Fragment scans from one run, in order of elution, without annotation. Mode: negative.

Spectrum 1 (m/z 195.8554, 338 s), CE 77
45.9936 | 3; 52.0260 | 1; 61.9885 | 100; 195.8569 | 2

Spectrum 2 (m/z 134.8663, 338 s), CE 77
134.8373 | 1; 134.8656 | 100; 134.8923 | 1

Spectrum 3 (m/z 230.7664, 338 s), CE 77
59.0138 | 1; 132.8681 | 100; 230.7667 | 6

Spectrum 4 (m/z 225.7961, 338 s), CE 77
61.9885 | 3; 103.9569 | 1; 123.9023 | 25; 125.9000 | 100;
127.8976 | 26; 225.7961 | 19

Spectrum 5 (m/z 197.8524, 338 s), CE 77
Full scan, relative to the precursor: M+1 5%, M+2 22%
45.9936 | 4; 61.9885 | 100; 142.9088 | 1; 197.8517 | 2

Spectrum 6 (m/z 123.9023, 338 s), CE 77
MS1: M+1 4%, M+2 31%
41.0145 | 3; 41.0252 | 3; 68.0948 | 3; 82.0300 | 4;
82.0412 | 4; 123.9023 | 100

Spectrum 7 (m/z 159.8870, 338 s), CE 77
40.3224 | 5; 42.6818 | 4; 42.7159 | 4; 42.8813 | 5;
61.9885 | 100; 95.3809 | 5; 107.7485 | 5; 159.8874 | 16

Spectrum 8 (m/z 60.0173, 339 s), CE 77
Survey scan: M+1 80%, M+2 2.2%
60.0173 | 100

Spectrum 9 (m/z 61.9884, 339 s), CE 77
45.9935 | 8; 61.9885 | 100

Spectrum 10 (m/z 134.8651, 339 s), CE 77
134.8308 | 1; 134.8656 | 100

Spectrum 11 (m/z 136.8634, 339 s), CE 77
59.0139 | 4; 60.9823 | 1; 92.9772 | 2; 136.8630 | 100

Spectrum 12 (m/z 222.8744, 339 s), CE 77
61.9884 | 100; 86.9024 | 2; 123.9022 | 12; 124.9058 | 8;
125.9004 | 11; 178.8199 | 3; 179.0702 | 3; 181.2249 | 2

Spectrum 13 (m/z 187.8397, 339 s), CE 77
52.0656 | 6; 59.0456 | 5; 82.6424 | 5; 96.6863 | 5;
98.7194 | 6; 101.8462 | 4; 123.9023 | 100

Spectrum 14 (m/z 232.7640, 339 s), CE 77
59.0141 | 1; 132.8681 | 71; 134.8656 | 100; 232.7641 | 13

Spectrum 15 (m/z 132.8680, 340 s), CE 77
132.8415 | 1; 132.8681 | 100; 132.9097 | 1

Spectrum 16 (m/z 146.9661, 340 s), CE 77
45.9935 | 5; 61.9884 | 100

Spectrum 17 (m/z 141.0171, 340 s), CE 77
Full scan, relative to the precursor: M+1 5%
42.4014 | 1; 59.0139 | 100; 79.7424 | 1

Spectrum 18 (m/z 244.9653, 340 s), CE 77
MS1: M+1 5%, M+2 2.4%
57.9761 | 2; 59.0139 | 100; 61.9885 | 2; 97.8692 | 2;
107.0898 | 2; 117.0651 | 2; 123.9022 | 5; 146.9090 | 3;
186.8824 | 2; 233.2956 | 2

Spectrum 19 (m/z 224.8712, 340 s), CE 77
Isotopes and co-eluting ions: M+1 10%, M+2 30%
59.9763 | 3; 61.9884 | 100; 89.0840 | 3; 92.8578 | 3;
124.9050 | 6; 125.8998 | 7; 126.9036 | 7

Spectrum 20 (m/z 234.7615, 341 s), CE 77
59.0139 | 7; 132.8680 | 17; 134.8655 | 100; 136.8630 | 49;
234.7617 | 11

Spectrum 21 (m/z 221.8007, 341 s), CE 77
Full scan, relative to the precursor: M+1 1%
123.9022 | 100; 132.8677 | 1; 221.8007 | 13

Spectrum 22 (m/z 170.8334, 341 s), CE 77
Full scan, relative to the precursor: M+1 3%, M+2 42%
46.9235 | 12; 78.9914 | 12; 137.1567 | 14; 170.8340 | 100

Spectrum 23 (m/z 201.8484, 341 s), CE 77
61.9884 | 100; 123.9022 | 49; 182.1053 | 5; 191.2089 | 4

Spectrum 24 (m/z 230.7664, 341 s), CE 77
132.8681 | 100; 230.7667 | 7

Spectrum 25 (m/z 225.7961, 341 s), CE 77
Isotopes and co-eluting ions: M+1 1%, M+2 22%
61.9884 | 3; 123.9022 | 23; 125.8999 | 100; 127.8974 | 25;
134.8654 | 2; 147.9463 | 1; 225.7963 | 18

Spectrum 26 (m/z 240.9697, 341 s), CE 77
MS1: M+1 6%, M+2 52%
59.0139 | 100; 61.9887 | 1

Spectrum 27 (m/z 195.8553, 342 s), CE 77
45.0285 | 1; 45.9936 | 4; 61.9884 | 100; 157.1091 | 1;
195.8552 | 3

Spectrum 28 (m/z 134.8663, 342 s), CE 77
134.8302 | 1; 134.8655 | 100; 134.8871 | 1; 134.8918 | 1

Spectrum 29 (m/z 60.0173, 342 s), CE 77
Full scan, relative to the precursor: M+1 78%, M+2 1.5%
60.0173 | 100

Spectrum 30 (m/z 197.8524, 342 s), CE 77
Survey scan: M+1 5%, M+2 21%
45.9936 | 3; 61.9884 | 100; 148.8221 | 1; 176.0076 | 1;
197.8527 | 4

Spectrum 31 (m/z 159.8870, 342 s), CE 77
42.1023 | 5; 61.9884 | 100; 77.5470 | 5; 78.8846 | 5;
159.8872 | 12

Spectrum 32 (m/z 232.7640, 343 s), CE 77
59.0138 | 1; 132.8681 | 71; 134.8655 | 100; 232.7641 | 11

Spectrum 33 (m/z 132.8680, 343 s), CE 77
132.8428 | 1; 132.8681 | 100; 132.9094 | 1

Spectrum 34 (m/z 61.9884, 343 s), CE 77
45.9935 | 8; 61.9885 | 100

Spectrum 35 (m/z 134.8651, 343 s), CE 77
134.8656 | 100; 134.9081 | 1

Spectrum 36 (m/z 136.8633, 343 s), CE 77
59.0142 | 5; 92.9773 | 3; 103.0560 | 1; 136.8630 | 100

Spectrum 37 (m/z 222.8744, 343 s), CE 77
61.9884 | 100; 80.9313 | 3; 123.9025 | 9; 124.9069 | 5;
125.9002 | 10

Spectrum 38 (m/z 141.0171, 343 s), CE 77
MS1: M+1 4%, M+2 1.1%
46.6145 | 1; 56.7767 | 1; 59.0139 | 100; 80.2078 | 1;
82.3815 | 1; 95.9165 | 1; 131.5753 | 1; 131.8914 | 1

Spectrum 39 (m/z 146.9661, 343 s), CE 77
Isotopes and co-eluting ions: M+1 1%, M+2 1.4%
45.9936 | 5; 61.9885 | 100

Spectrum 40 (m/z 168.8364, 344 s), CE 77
40.8884 | 27; 47.7226 | 23; 69.0098 | 26; 101.6543 | 28;
135.0064 | 26; 168.8367 | 100

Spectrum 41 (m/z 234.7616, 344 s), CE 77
59.0139 | 6; 132.8681 | 18; 134.8656 | 100; 136.8630 | 47;
234.7615 | 11

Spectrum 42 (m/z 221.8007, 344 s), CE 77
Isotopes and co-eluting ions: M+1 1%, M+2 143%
123.9023 | 100; 132.8680 | 2; 221.8007 | 11

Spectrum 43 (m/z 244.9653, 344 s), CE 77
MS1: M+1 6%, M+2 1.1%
59.0139 | 100; 75.9175 | 3; 123.9026 | 5; 146.9083 | 4;
218.0507 | 2

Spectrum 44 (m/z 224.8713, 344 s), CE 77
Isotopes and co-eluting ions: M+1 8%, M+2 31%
61.9885 | 100; 96.0198 | 3; 124.9061 | 6; 125.9003 | 7

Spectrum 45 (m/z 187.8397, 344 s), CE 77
46.6305 | 5; 48.0236 | 5; 51.5779 | 6; 62.5396 | 5;
116.3220 | 5; 123.9023 | 100; 176.0951 | 5; 179.7030 | 5

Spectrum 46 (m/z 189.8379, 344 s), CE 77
76.2934 | 8; 84.5812 | 6; 106.7435 | 7; 115.3093 | 6;
123.9021 | 59; 125.8999 | 100; 133.9811 | 6

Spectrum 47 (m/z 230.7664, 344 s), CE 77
132.8680 | 100; 230.7666 | 7

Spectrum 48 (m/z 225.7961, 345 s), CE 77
61.9884 | 3; 123.9022 | 23; 125.8999 | 100; 127.8975 | 24;
225.7960 | 17

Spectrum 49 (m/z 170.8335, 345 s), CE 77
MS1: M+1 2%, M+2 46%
57.4707 | 14; 59.1594 | 13; 59.8721 | 15; 60.1645 | 14;
60.4998 | 12; 70.1335 | 16; 70.5097 | 16; 72.4848 | 12;
102.3459 | 13; 117.3496 | 12; 126.2777 | 14; 130.3557 | 13;
143.3064 | 17; 170.8335 | 100

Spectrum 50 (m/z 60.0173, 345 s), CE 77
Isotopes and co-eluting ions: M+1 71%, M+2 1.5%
60.0173 | 100

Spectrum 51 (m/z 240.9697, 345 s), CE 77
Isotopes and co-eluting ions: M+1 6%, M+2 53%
59.0139 | 100; 61.9887 | 2; 116.9348 | 2; 138.8607 | 1;
140.9104 | 1

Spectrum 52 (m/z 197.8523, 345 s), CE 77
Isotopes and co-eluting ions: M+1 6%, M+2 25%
45.9936 | 4; 61.9884 | 100; 95.1174 | 1; 197.8525 | 2

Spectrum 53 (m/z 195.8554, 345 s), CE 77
45.9936 | 5; 61.9884 | 100; 133.0832 | 1; 195.8561 | 3

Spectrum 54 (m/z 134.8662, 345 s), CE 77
134.8434 | 1; 134.8655 | 100

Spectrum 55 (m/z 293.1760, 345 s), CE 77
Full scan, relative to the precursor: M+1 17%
63.6892 | 8; 63.7601 | 8; 220.1474 | 47; 221.1551 | 100;
236.1046 | 49; 288.3870 | 8

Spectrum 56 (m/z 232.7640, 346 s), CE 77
59.0138 | 1; 132.8681 | 71; 134.8656 | 100; 232.7639 | 11

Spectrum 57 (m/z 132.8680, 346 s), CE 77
132.8681 | 100; 132.8940 | 1

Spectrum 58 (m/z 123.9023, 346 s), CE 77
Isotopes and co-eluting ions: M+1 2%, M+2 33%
53.5623 | 2; 57.3267 | 3; 58.6168 | 3; 76.3528 | 3;
80.7808 | 3; 89.1598 | 3; 103.5131 | 2; 111.1084 | 3;
123.9022 | 100

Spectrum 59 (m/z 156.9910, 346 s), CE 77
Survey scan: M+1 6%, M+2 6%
49.0038 | 7; 59.0139 | 100; 112.9226 | 54; 151.1298 | 6

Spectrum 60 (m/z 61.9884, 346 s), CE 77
45.9935 | 6; 61.9885 | 100

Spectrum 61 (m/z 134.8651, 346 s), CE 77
134.8380 | 1; 134.8656 | 100; 134.9079 | 1

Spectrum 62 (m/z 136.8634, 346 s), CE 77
59.0139 | 3; 67.9750 | 1; 92.9770 | 2; 136.8631 | 100

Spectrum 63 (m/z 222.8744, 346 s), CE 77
61.9885 | 100; 116.9892 | 2; 123.9026 | 9; 124.9062 | 6;
125.9000 | 8

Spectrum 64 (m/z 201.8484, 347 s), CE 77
61.9885 | 100; 121.1094 | 3; 123.9026 | 42; 127.1622 | 4;
195.7716 | 3

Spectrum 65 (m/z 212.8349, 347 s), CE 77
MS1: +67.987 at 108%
66.3648 | 6; 106.7131 | 6; 114.9364 | 100; 123.9023 | 31;
212.8347 | 10

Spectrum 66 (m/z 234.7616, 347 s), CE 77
59.0139 | 8; 132.8681 | 18; 134.8656 | 100; 136.8630 | 47;
234.7614 | 7

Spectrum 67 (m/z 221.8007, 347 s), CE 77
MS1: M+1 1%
123.9022 | 100; 132.8679 | 2; 221.8007 | 10

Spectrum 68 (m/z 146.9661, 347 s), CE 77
45.9936 | 3; 61.9884 | 100

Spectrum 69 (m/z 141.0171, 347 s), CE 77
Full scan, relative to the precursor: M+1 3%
47.3613 | 1; 55.6237 | 1; 59.0139 | 100; 80.4283 | 1;
82.6154 | 1

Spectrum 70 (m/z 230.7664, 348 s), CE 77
132.8475 | 1; 132.8680 | 100; 230.7662 | 7

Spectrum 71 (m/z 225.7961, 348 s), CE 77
61.9885 | 3; 103.9574 | 1; 123.9023 | 26; 125.9000 | 100;
127.8976 | 25; 134.8654 | 1; 225.7963 | 19

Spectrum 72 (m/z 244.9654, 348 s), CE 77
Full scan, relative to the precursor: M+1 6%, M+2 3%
59.0139 | 100; 61.9884 | 2; 72.0602 | 3; 123.9023 | 6;
175.9241 | 2

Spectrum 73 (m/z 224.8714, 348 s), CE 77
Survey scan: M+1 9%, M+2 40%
61.9885 | 100; 124.9058 | 4; 125.9000 | 6; 126.9038 | 5

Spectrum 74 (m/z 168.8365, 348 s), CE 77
40.4844 | 13; 44.6400 | 13; 69.0097 | 26; 112.4575 | 14;
164.8433 | 15; 168.8366 | 100

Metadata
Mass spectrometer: Thermo Orbitrap Exploris 240
Run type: blank
Sample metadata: material: Bacterial cells
Title: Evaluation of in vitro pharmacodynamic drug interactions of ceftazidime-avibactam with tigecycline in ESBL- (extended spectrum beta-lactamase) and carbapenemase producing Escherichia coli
